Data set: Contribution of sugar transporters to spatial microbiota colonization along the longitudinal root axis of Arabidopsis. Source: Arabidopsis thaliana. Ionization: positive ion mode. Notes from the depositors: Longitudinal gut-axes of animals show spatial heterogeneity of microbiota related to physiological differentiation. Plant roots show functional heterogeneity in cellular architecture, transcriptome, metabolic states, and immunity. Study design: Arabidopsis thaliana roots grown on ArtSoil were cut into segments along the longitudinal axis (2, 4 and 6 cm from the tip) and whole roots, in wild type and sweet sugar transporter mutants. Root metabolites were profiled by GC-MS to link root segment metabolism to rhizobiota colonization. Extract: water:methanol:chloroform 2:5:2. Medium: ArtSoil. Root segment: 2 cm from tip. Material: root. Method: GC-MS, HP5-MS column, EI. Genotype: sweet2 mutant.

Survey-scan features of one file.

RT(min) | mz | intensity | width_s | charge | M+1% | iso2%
8.16 | 207.0 | 1.6e4 | 2 | 1 | 21 | 15
8.16 | 281.0 | 1.4e5 | 1 | 1 | 28 | 17
8.16 | 73.1 | 6.0e4 | 3 | - | - | -
8.16 | 369.1 | 4.5e4 | 1 | 1 | 37 | 24
8.17 | 147.1 | 1.8e5 | 3 | 1 | 17 | 9
8.18 | 171.1 | 8.4e4 | 2 | 1 | 17 | 15
8.18 | 189.1 | 7.9e4 | 1 | 1 | 18 | 10
8.18 | 99.0 | 1.8e4 | 2 | - | - | -
8.28 | 73.1 | 8.8e4 | 2 | 1 | 10 | -
8.28 | 117.1 | 4.7e4 | 1 | 1 | 13 | 8
8.28 | 116.1 | 2.3e4 | 1 | - | - | -
8.28 | 131.1 | 5.5e4 | 2 | 1 | 15 | 11
8.32 | 179.0 | 5.5e4 | 1 | 1 | 16 | 6
8.32 | 105.0 | 2.7e4 | 1 | - | - | -
8.32 | 135.0 | 2.6e4 | 2 | 1 | 17 | 6
8.45 | 132.1 | 1.6e4 | 2 | - | - | -
8.46 | 201.1 | 3.6e4 | 1 | 1 | 17 | 5
8.46 | 117.0 | 2.1e4 | 2 | - | - | -
8.50 | 131.1 | 2.5e4 | 2 | - | - | -
8.52 | 84.1 | 2.7e4 | 1 | 1 | 8 | -
8.57 | 174.1 | 2.2e5 | 2 | 1 | 19 | 9
8.57 | 73.1 | 5.7e4 | 2 | 1 | 12 | -
8.57 | 100.1 | 2.7e4 | 2 | 1 | 13 | 9
8.57 | 86.0 | 2.0e4 | 2 | - | - | -
8.62 | 158.1 | 5.4e4 | 1 | 1 | 15 | 5
8.65 | 218.1 | 3.6e4 | 1 | 1 | 26 | 12
8.65 | 204.1 | 1.6e4 | 1 | - | - | -
8.65 | 205.1 | 2.0e5 | 2 | 1 | 23 | -
8.65 | 117.0 | 7.7e4 | 2 | 1 | 15 | -
8.65 | 103.0 | 6.5e4 | 2 | - | - | -
8.65 | 313.2 | 4.9e4 | 2 | - | - | -
8.66 | 299.1 | 8.4e6 | 2 | - | - | -
8.66 | 301.1 | 2.0e6 | 2 | 1 | 18 | 5
8.66 | 73.1 | 1.6e6 | 2 | 1 | 9 | 7
8.66 | 147.1 | 4.7e5 | 2 | 1 | 16 | 11
8.66 | 191.0 | 3.7e5 | 2 | 1 | 21 | -
8.66 | 135.0 | 1.7e5 | 2 | 1 | 12 | -
8.66 | 227.0 | 1.0e5 | 2 | 1 | 14 | 7
8.66 | 151.0 | 9.7e4 | 2 | 1 | 12 | 13
8.66 | 221.1 | 8.9e4 | 2 | 1 | 23 | 20
